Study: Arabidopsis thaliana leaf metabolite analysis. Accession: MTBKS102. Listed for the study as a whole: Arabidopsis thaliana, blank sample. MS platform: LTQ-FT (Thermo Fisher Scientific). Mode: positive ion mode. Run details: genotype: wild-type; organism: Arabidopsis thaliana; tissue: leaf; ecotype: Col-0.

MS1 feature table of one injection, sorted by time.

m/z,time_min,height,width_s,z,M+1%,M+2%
309.998,50.79,1.7e5,15,1,13,32
609.281,50.81,3.8e5,83,1,37,-
235.181,50.81,2.6e5,7,1,14,-
810.415,50.81,8.8e4,97,-,-,-
308.001,50.82,1.8e5,6,-,-,-
376.038,50.82,1.4e5,64,1,16,82
889.492,50.82,7.5e4,11,1,66,-
1253.531,50.82,6.9e4,66,1,71,-
1411.768,51.11,7.9e4,11,1,69,-
822.969,51.11,4.9e4,10,2,89,-
877.418,51.12,6.8e4,14,-,-,-
1224.213,51.12,4.5e4,5,-,-,-
825.476,51.14,1.0e6,14,1,49,14
820.521,51.14,4.2e5,11,1,48,14
641.441,51.14,1.9e5,12,1,42,11
803.494,51.14,1.1e5,13,1,54,-
421.224,51.15,4.3e4,14,-,-,-
822.468,51.15,4.2e4,11,-,-,-
235.181,51.17,2.2e5,17,-,-,-
841.450,51.23,2.8e5,11,1,51,10
235.181,51.27,1.9e5,5,1,19,-
810.916,51.29,8.0e4,48,-,-,-
235.181,51.30,2.1e5,4,1,17,-
1139.652,51.30,1.4e5,17,1,71,-
235.181,51.38,1.9e5,10,-,-,-
309.998,51.39,1.6e5,29,1,13,31
308.001,51.39,1.4e5,5,-,-,-
309.998,51.56,1.5e5,6,-,-,-
311.995,51.56,4.7e4,12,-,-,-
235.180,51.64,2.1e5,21,-,-,-
309.999,51.84,8.0e4,6,-,-,-
857.502,51.87,3.4e5,14,1,52,14
852.546,51.90,5.8e4,12,-,-,-
885.497,51.90,4.5e4,10,-,-,-
235.181,51.96,2.2e5,28,1,14,-
309.998,51.96,1.7e5,38,-,-,-
607.265,51.96,4.4e4,18,-,-,-
889.492,52.06,7.6e4,15,-,-,-
235.181,52.14,1.9e5,3,1,18,-
235.182,52.14,4.3e4,5,1,27,-
235.180,52.21,2.1e5,6,-,-,-
309.999,52.21,1.0e5,8,-,-,-
376.038,52.21,9.1e4,165,-,-,-
235.181,52.29,2.1e5,5,-,-,-
235.181,52.32,2.0e5,4,-,-,-
885.497,52.38,3.5e5,14,1,45,14
857.502,52.38,2.2e5,13,-,-,-
235.181,52.43,1.5e5,6,-,-,-
858.505,52.43,1.1e5,14,1,25,-
235.181,52.49,2.3e5,27,-,-,-
889.529,52.58,4.3e4,11,1,73,-
308.001,52.59,9.3e4,7,-,-,-
785.460,52.62,5.6e4,15,-,-,-
235.181,52.65,1.7e5,4,1,21,-
309.998,52.68,1.1e5,11,-,-,-
764.531,52.70,6.4e4,33,-,-,-
769.486,52.71,3.7e5,44,-,-,-
771.493,52.73,5.2e4,37,-,-,-
770.489,52.77,2.0e5,42,-,-,-
235.181,52.77,1.9e5,4,-,-,-
917.523,52.88,4.9e4,12,1,59,-
309.999,52.96,9.5e4,8,-,-,-
235.181,52.97,2.2e5,5,-,-,-
235.182,52.97,4.6e4,5,-,-,-
235.181,53.05,2.2e5,15,-,-,-
857.502,53.14,5.9e4,10,-,-,-
235.181,53.24,1.9e5,8,-,-,-
308.002,53.29,6.7e4,5,-,-,-
235.181,53.33,2.3e5,13,1,19,-
309.998,53.33,1.4e5,33,-,-,-
1123.625,53.35,1.5e5,5,-,-,-
917.524,53.35,8.0e4,10,1,40,-
1140.656,53.35,4.8e4,9,-,-,-
629.273,53.46,5.0e4,28,-,-,-
857.502,53.61,1.5e5,14,1,46,-
235.181,53.67,2.1e5,12,1,6,-
235.181,53.79,2.2e5,19,-,-,-
309.998,53.91,1.2e5,4,-,-,-
309.998,54.03,8.4e4,8,-,-,-
235.181,54.05,2.3e5,26,-,-,-
235.181,54.17,1.7e5,4,1,18,-
308.001,54.21,9.8e4,5,-,-,-
309.998,54.23,1.1e5,11,-,-,-
309.998,54.34,1.2e5,10,-,-,-
309.998,54.38,1.1e5,4,-,-,-
309.998,54.46,1.2e5,9,-,-,-
235.181,54.47,1.9e5,6,-,-,-
378.035,54.56,7.4e4,14,1,15,-
235.181,54.59,2.1e5,15,1,16,-
635.392,54.61,1.4e5,10,1,41,-
309.998,54.61,1.1e5,7,-,-,-
235.181,54.64,2.1e5,18,-,-,-
309.999,54.64,7.3e4,3,-,-,-
308.001,54.72,7.8e4,7,-,-,-
378.035,54.75,4.9e4,21,-,-,-
309.999,54.90,6.3e4,6,-,-,-
308.001,54.90,5.6e4,3,-,-,-
235.181,54.93,2.0e5,6,1,16,-
308.001,54.98,7.5e4,5,-,-,-
1139.652,55.63,2.2e5,10,1,73,24
1101.697,55.63,1.3e5,11,-,-,-
1123.678,55.63,1.2e5,11,1,77,24
309.998,55.63,6.0e4,5,-,-,-
1102.700,55.67,8.7e4,11,1,32,-
309.998,55.67,7.9e4,11,1,12,31
308.001,55.77,6.2e4,7,-,-,-
308.001,55.90,6.4e4,22,1,11,105
308.001,56.23,7.8e4,18,-,-,-
309.998,56.23,7.7e4,13,-,-,-
553.262,56.23,4.5e4,14,1,9,-
308.000,56.26,5.3e4,5,-,-,-
308.001,56.45,7.5e4,18,-,-,-
309.998,56.45,7.3e4,20,1,15,-
1101.696,56.72,2.0e5,14,1,69,-
308.001,56.74,7.5e4,10,1,14,-
609.281,56.87,5.4e5,8,1,35,6
